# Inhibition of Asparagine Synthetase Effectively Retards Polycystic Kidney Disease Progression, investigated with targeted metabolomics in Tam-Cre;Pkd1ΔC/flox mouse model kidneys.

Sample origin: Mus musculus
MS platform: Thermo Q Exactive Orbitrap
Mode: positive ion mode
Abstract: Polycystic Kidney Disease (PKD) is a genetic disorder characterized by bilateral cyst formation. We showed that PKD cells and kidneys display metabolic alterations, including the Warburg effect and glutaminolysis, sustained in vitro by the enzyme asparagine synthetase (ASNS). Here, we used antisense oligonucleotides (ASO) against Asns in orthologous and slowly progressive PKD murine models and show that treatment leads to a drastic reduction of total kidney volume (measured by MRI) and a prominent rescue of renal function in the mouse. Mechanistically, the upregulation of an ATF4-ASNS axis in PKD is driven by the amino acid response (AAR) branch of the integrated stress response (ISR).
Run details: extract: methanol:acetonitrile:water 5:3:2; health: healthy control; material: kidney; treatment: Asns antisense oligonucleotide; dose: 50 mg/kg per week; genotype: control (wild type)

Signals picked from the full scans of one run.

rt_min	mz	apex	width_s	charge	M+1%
3.82	349.595	3.3e5	2	-	-
3.82	166.004	3.2e5	2	-	-
3.82	118.017	2.1e5	6	-	-
3.82	124.978	2.1e5	2	-	-
3.82	406.251	1.6e5	2	-	-
3.82	90.526	2.3e6	12	-	-
3.82	178.991	1.0e6	4	-	-
3.82	300.633	7.8e5	2	-	-
3.82	444.764	7.4e5	4	-	-
3.82	181.996	6.9e5	2	-	-
3.82	416.264	5.1e5	4	-	-
3.82	352.291	4.8e5	3	-	-
3.82	96.011	4.8e5	3	-	-
3.82	125.964	4.5e5	2	-	-
3.82	193.504	4.4e5	2	-	-
3.82	412.260	4.4e5	3	-	-
3.82	259.620	3.6e5	2	-	-
3.82	110.542	2.7e5	5	-	-
3.82	122.964	2.7e5	6	-	-
3.82	247.468	2.5e5	3	-	-
3.82	425.251	2.1e5	2	-	-
3.82	441.188	1.9e5	4	-	-
3.82	197.992	1.6e5	2	-	-
3.82	117.523	1.6e5	2	-	-
3.83	288.633	8.1e5	2	-	-
3.83	464.314	4.5e5	2	-	-
3.83	166.991	3.8e5	4	-	-
3.83	191.001	3.5e5	2	-	-
3.83	289.631	3.1e5	1	-	-
3.83	154.994	2.8e5	10	-	-
3.83	378.243	2.7e5	3	-	-
3.83	286.635	2.5e5	2	-	-
3.83	433.298	1.8e5	2	-	-
3.83	165.983	5.5e5	5	-	-
3.83	274.625	5.3e5	1	-	-
3.83	117.028	4.9e5	1	-	-
3.83	494.324	4.2e5	1	-	-
3.83	337.595	4.0e5	2	-	-
3.83	203.081	3.6e5	11	-	-
3.83	182.980	2.9e5	8	-	-
3.83	310.162	2.4e5	4	-	-
3.83	420.277	2.3e5	3	-	-
3.83	504.215	1.8e5	2	-	-
3.83	298.635	1.8e5	1	-	-
3.83	157.006	1.6e5	2	-	-
3.83	77.001	1.6e5	4	-	-
3.83	169.997	1.2e5	3	-	-
3.83	101.012	2.5e5	2	-	-
3.84	117.530	4.8e5	4	-	-
3.84	104.031	2.2e5	3	-	-
3.84	193.989	2.0e5	18	-	-
3.84	237.020	1.7e5	2	-	-
3.84	184.990	1.3e5	2	-	-
3.84	91.027	1.8e5	2	-	-
3.84	78.500	1.1e5	2	-	-
3.85	202.078	1.9e6	2	-	-
3.85	341.924	1.7e5	6	-	-
3.85	117.028	6.5e5	2	-	-
3.85	157.994	1.1e5	2	-	-
3.86	131.035	5.0e5	6	-	-
3.86	153.998	9.3e4	1	-	-
3.86	100.112	9.1e4	3	-	-
3.86	160.984	2.2e5	4	-	-
3.86	69.994	2.1e5	2	-	-
3.86	89.002	1.4e5	3	-	-
3.86	199.181	1.0e5	5	-	-
3.87	119.014	2.2e6	2	-	-
3.87	172.956	1.9e6	2	-	-
3.87	113.029	1.9e5	1	-	-
3.87	87.510	1.1e5	5	-	-
3.87	132.977	9.1e4	1	-	-
3.87	91.028	1.2e5	6	-	-
3.87	272.902	9.3e4	6	-	-
3.88	104.542	1.4e5	4	-	-
3.88	129.524	1.4e5	4	-	-
3.88	153.127	1.0e5	4	-	-
3.88	110.018	9.3e5	3	-	-
3.88	295.871	1.6e5	9	-	-
3.88	145.985	1.0e5	1	-	-
3.88	136.062	9.6e4	1	-	-
3.88	91.505	9.6e5	4	-	-
3.88	318.887	8.0e5	8	-	-
3.89	143.959	3.6e5	3	-	-
3.89	215.980	1.6e5	3	-	-
3.89	149.940	1.6e5	5	-	-
3.89	139.018	1.3e5	3	-	-
3.89	191.962	1.1e5	3	-	-
3.89	118.029	1.0e5	1	-	-
3.89	131.930	5.5e5	3	-	-
3.89	213.983	4.4e5	4	-	-
3.89	133.927	1.5e5	3	-	-
3.89	190.967	8.3e4	2	-	-
3.90	201.976	4.0e5	2	-	-
3.90	320.883	2.1e5	5	-	-
3.90	277.860	2.1e5	6	-	-
3.90	203.971	1.8e5	3	-	-
3.90	284.911	1.5e5	2	-	-
3.90	176.952	1.2e5	3	-	-
3.90	308.858	1.2e5	2	-	-
3.90	149.988	6.3e5	5	-	-
3.90	170.961	2.3e5	4	-	-
3.90	113.029	2.2e5	2	-	-
3.90	283.910	1.9e5	6	-	-
3.90	131.023	1.9e5	2	-	-
3.90	280.916	1.9e5	6	-	-
3.90	156.994	1.2e5	11	-	-
3.91	112.528	2.2e6	5	-	-
3.91	77.999	2.2e6	5	-	-
3.91	199.975	7.6e5	4	-	-
3.91	241.884	4.7e5	5	-	-
3.91	106.520	1.2e5	2	-	-
3.91	348.070	8.7e4	2	-	-
3.91	121.966	1.7e5	4	-	-
3.91	89.003	1.1e5	4	-	-
3.92	282.910	1.7e6	4	-	-
3.92	163.991	7.8e5	4	-	-
3.92	167.013	4.6e5	1	-	-
3.92	98.016	2.7e5	4	-	-
3.92	269.211	1.6e5	6	-	-
3.92	85.076	1.4e5	2	-	-
3.92	158.003	1.1e6	27	-	-
3.92	110.008	2.9e5	1	-	-
3.92	99.015	1.5e5	3	-	-
3.92	316.891	1.4e5	6	-	-
3.92	102.010	1.1e5	2	-	-
3.92	273.097	1.1e5	1	-	-
3.92	405.238	1.2e5	7	-	-
3.92	195.102	1.2e5	4	-	-
3.92	78.500	1.2e5	2	-	-
3.92	144.066	1.1e5	9	-	-
3.93	303.884	1.1e5	4	-	-
3.93	109.524	8.0e5	10	-	-
3.93	105.520	7.8e5	5	-	-
3.93	199.029	2.6e5	11	-	-
3.93	187.984	1.5e5	2	-	-
3.93	153.998	1.2e5	4	-	-
3.94	98.014	7.9e5	1	-	-
3.94	114.967	6.3e5	10	-	-
3.94	329.918	2.4e5	3	-	-
3.94	270.106	1.6e5	2	-	-
3.94	234.459	1.5e5	3	-	-
3.94	102.128	1.3e5	10	-	-
3.94	182.992	1.3e5	4	-	-
3.94	137.964	8.8e4	2	-	-
3.94	109.516	1.7e5	2	-	-
3.94	199.949	1.4e5	8	-	-
3.94	106.021	1.4e5	4	-	-
3.94	187.982	1.1e5	4	-	-
3.95	90.507	2.2e6	2	-	-
3.95	113.029	2.5e5	3	-	-
3.95	72.937	2.1e5	5	-	-
3.95	93.004	1.5e5	4	-	-
3.95	107.020	6.2e5	12	-	-
3.95	125.536	3.7e5	6	-	-
3.95	172.991	1.8e5	5	-	-
3.95	288.889	1.7e5	3	-	-
3.95	145.986	1.7e5	9	-	-
3.95	140.041	1.6e5	2	-	-
3.95	101.011	1.5e5	2	-	-
3.95	92.006	1.0e5	4	-	-
3.95	193.999	8.7e4	3	-	-
3.96	89.003	1.6e5	3	-	-
3.96	173.001	1.2e5	5	-	-
3.96	117.028	5.2e5	3	-	-
3.96	249.593	2.2e5	5	-	-
3.96	264.873	1.6e5	5	-	-
3.96	271.227	1.4e5	4	-	-
3.96	157.006	1.1e5	5	-	-
3.97	81.521	8.1e5	8	-	-
3.97	131.035	3.3e5	1	-	-
3.97	107.518	3.3e5	12	-	-
3.97	143.959	2.9e5	3	-	-
3.97	155.987	2.8e5	2	-	-
3.97	69.495	1.8e5	3	-	-
3.97	115.979	1.3e5	13	-	-
3.97	146.980	1.3e6	15	-	-
3.97	127.979	3.3e5	5	-	-
3.97	137.038	3.2e5	3	-	-
3.97	288.892	2.3e5	3	-	-
3.97	287.633	1.8e5	3	-	-
3.97	173.985	1.8e5	9	-	-
3.97	86.006	1.5e5	3	-	-
3.97	464.722	1.5e5	5	-	-
3.97	275.938	1.2e5	2	-	-
3.97	312.943	1.1e5	4	-	-
3.97	100.112	1.0e5	2	-	-
3.97	79.018	1.0e5	2	-	-
3.97	80.050	1.5e6	4	-	-
3.97	105.520	1.2e6	4	-	-
3.97	359.819	4.0e5	9	-	-
3.97	74.060	2.3e5	12	-	-
3.97	114.961	1.6e5	10	-	-
3.97	227.944	1.2e5	3	-	-
3.98	111.968	1.7e6	23	-	-
3.98	119.029	6.2e5	5	-	-
3.98	131.035	4.8e5	2	-	-
3.98	326.920	4.4e5	9	-	-
3.98	182.980	3.3e5	6	-	-
3.98	246.862	2.9e5	9	-	-
3.98	300.921	2.7e5	9	-	-
3.98	78.500	1.6e5	2	-	-
3.98	405.239	1.3e5	1	-	-
3.98	106.022	1.1e5	7	-	-
3.98	403.223	9.5e4	3	-	-
3.98	247.943	3.2e5	12	-	-
3.98	97.969	3.2e5	12	-	-
3.98	288.892	2.0e5	8	-	-
3.98	331.915	1.2e5	14	-	-
3.98	290.913	1.0e5	7	-	-
3.99	131.534	1.6e6	5	-	-
3.99	113.029	2.8e5	3	-	-
3.99	163.965	1.2e5	3	-	-
3.99	261.465	1.0e5	3	-	-
3.99	172.006	6.9e5	24	-	-
3.99	149.988	5.3e5	6	-	-
3.99	259.894	3.0e5	11	-	-
3.99	234.957	2.5e5	9	-	-
3.99	193.930	1.4e5	10	-	-
3.99	139.018	1.0e5	2	-	-
4.00	129.979	2.8e5	13	-	-
4.00	77.001	2.3e5	3	-	-
4.00	709.936	1.7e5	5	-	-
4.00	505.749	1.6e5	5	-	-
4.00	336.803	1.6e5	9	-	-
4.00	123.964	1.1e5	11	-	-
4.00	420.545	1.1e5	6	-	-
4.00	143.963	1.0e5	6	-	-
4.00	305.899	1.2e6	10	-	-
4.00	285.893	7.4e5	10	-	-
4.00	119.029	5.8e5	1	-	-
4.00	108.015	4.4e5	13	-	-
4.00	213.946	3.9e5	7	-	-
4.00	100.014	3.4e5	4	-	-
4.00	303.904	2.0e5	5	-	-
4.00	172.991	1.3e5	2	-	-
4.00	89.003	1.2e5	8	-	-
4.00	118.029	1.1e5	3	-	-
4.01	87.004	1.0e6	33	-	-
4.01	119.025	2.1e5	10	-	-
4.01	101.012	2.0e5	4	-	-
4.01	70.013	1.7e5	3	-	-
4.01	364.798	1.5e5	5	-	-
4.01	140.981	1.3e5	12	-	-
4.01	165.994	1.1e5	16	-	-
4.01	145.050	9.3e4	2	-	-
4.01	167.013	4.3e5	7	-	-
4.01	119.517	1.6e5	1	-	-
4.01	91.009	1.7e5	1	-	-
4.01	420.042	1.3e5	4	-	-
4.02	272.914	2.1e5	3	-	-
4.02	119.517	1.7e5	7	-	-
4.02	201.991	5.7e5	19	-	-
4.02	119.523	4.8e5	12	-	-
4.02	99.010	4.5e5	9	-	-
4.02	117.028	3.6e5	5	-	-
4.02	329.919	2.9e5	6	-	-
4.02	456.168	2.1e5	4	-	-
4.02	318.792	1.9e5	8	-	-
4.02	78.999	1.8e5	4	-	-
4.02	115.968	1.2e5	2	-	-
4.02	92.014	1.1e5	4	-	-
4.03	111.522	1.6e6	6	-	-
4.03	160.973	2.1e5	11	-	-
4.03	133.975	1.9e5	12	-	-
4.03	199.975	1.8e5	4	-	-
4.03	681.213	1.1e5	1	-	-
4.03	306.903	9.7e4	1	-	-
4.03	153.998	9.5e4	4	-	-
4.03	118.050	9.2e4	3	-	-
4.03	110.519	2.1e6	4	-	-
4.03	78.500	1.5e5	4	-	-
4.03	100.932	1.3e5	9	-	-
4.03	277.905	1.2e5	4	-	-
4.04	83.038	1.5e5	1	-	-
4.04	258.886	1.2e5	11	-	-
4.04	119.957	1.2e5	7	-	-
4.04	155.987	2.9e5	4	-	-
4.04	104.522	1.2e5	8	-	-
4.04	200.991	1.1e5	4	-	-
4.04	201.008	1.1e5	6	-	-
4.04	121.023	8.5e4	3	-	-
4.05	186.956	1.5e6	4	-	-
4.05	182.980	2.7e5	4	-	-
4.05	154.986	1.9e5	6	-	-
4.05	72.937	1.8e5	5	-	-
4.05	83.536	1.4e5	8	-	-
4.05	224.465	9.6e4	2	-	-
4.05	222.113	9.4e4	2	-	-
4.05	70.013	1.5e5	1	-	-
4.05	101.010	1.1e5	11	-	-
4.05	169.002	9.0e4	2	-	-
4.06	152.995	1.6e6	7	-	-
4.06	277.860	1.1e5	9	-	-
4.06	264.873	9.7e4	5	-	-
4.06	146.973	8.8e4	3	-	-
4.06	197.001	2.8e5	10	-	-
4.06	97.969	2.3e5	8	-	-
4.06	184.002	1.5e5	3	-	-
4.06	119.517	1.4e5	2	-	-
4.06	481.725	9.6e4	8	-	-
4.06	157.994	9.4e4	3	-	-
4.06	364.798	9.1e4	6	-	-
4.06	148.019	8.9e4	6	-	-
4.06	306.892	8.9e4	2	-	-
4.06	304.892	8.3e5	17	-	-
4.06	109.524	5.4e5	4	-	-
4.06	113.029	3.0e5	3	-	-
4.06	114.066	1.1e5	5	-	-
4.07	147.970	6.7e5	11	-	-
4.07	154.994	3.5e5	3	-	-
4.07	69.495	1.7e5	4	-	-
4.07	99.015	1.6e5	7	-	-
4.07	206.938	1.2e5	3	-	-
4.07	200.989	1.1e5	4	-	-
4.07	90.055	9.9e4	4	-	-
4.07	354.932	9.2e4	4	-	-
4.07	75.055	9.0e4	4	-	-
4.07	333.931	8.4e4	2	-	-
4.07	143.959	2.3e5	2	-	-
4.07	131.035	1.4e5	1	-	-
4.07	78.999	1.4e5	3	-	-
4.08	156.976	2.9e5	10	-	-
4.08	92.504	1.7e5	4	-	-
4.08	120.025	1.1e5	4	-	-
4.08	93.004	9.8e4	3	-	-
4.08	201.976	8.5e4	3	-	-
4.08	111.522	8.1e5	2	-	-
4.08	114.972	3.4e5	5	-	-
4.08	168.484	2.6e5	6	-	-
4.08	128.951	2.6e5	18	-	-
4.08	69.994	1.1e5	6	-	-
4.08	193.504	1.1e5	4	-	-
4.08	111.985	9.6e4	12	-	-
4.08	153.998	9.2e4	3	-	-
4.08	146.081	8.4e4	4	-	-
4.09	155.987	1.5e5	1	-	-
4.09	306.892	8.8e4	1	-	-
4.09	186.956	2.0e6	3	-	-
4.09	299.913	4.2e5	17	-	-
4.09	154.994	2.4e5	5	-	-
4.09	99.015	9.4e4	3	-	-
4.10	154.994	1.7e5	6	-	-
4.10	132.035	1.2e5	5	-	-
4.10	91.009	1.1e5	8	-	-
4.10	68.993	1.9e6	1	-	-
4.10	98.016	3.1e5	2	-	-
4.10	404.816	2.7e5	11	-	-
4.10	143.959	1.9e5	3	-	-
4.10	184.989	1.4e5	4	-	-
4.10	95.044	1.3e5	5	-	-
4.10	178.975	9.6e4	2	-	-
4.10	117.935	9.3e4	17	-	-
4.10	77.999	2.3e6	4	-	-
4.10	138.480	3.2e5	11	-	-
4.10	197.992	2.2e5	12	-	-
4.10	155.987	1.5e5	1	-	-
4.10	363.790	1.2e5	6	-	-
4.10	115.050	9.4e4	5	-	-
4.11	227.983	3.2e5	12	-	-
4.11	96.961	2.4e5	7	-	-
4.11	78.500	1.1e5	4	-	-
4.11	176.972	1.3e6	9	-	-
4.11	81.521	5.4e5	15	-	-
4.11	91.505	4.8e5	1	-	-
4.11	117.028	2.7e5	5	-	-
4.11	169.998	1.6e5	10	-	-
4.11	96.011	1.2e5	8	-	-
4.11	214.004	1.0e5	7	-	-
4.12	68.993	1.8e6	3	-	-
4.12	217.998	1.7e5	10	-	-
4.12	112.520	3.9e5	2	-	-
4.12	145.990	8.7e4	6	-	-
4.13	186.956	2.1e6	2	-	-
4.13	155.987	1.5e5	5	-	-
4.13	288.889	8.7e4	6	-	-
4.13	98.016	2.5e5	7	-	-
4.13	294.863	1.4e5	15	-	-
4.14	148.977	6.5e5	22	-	-
4.14	107.020	3.7e5	4	-	-
4.14	182.991	2.3e5	7	-	-
4.14	86.006	8.5e4	4	-	-
4.14	119.517	1.1e5	1	-	-
4.15	171.993	1.9e6	4	1	5
4.15	130.967	8.0e5	23	-	-
4.15	156.966	5.1e5	21	-	-
4.15	119.029	3.8e5	1	-	-
4.15	182.980	1.4e5	5	-	-
4.15	274.901	1.0e5	16	-	-
4.15	91.505	4.7e5	4	-	-
4.15	72.937	1.3e5	5	-	-
4.15	129.536	8.4e4	4	-	-
4.15	186.956	2.0e6	8	1	6
4.15	120.025	1.1e5	1	-	-
4.16	109.524	4.1e5	6	-	-
4.16	174.977	1.0e5	14	-	-
4.16	204.967	2.8e5	14	-	-
4.16	159.965	2.7e5	19	-	-
4.16	143.081	8.4e4	5	-	-
4.17	119.517	1.0e5	1	-	-
4.17	112.528	2.0e6	8	-	-
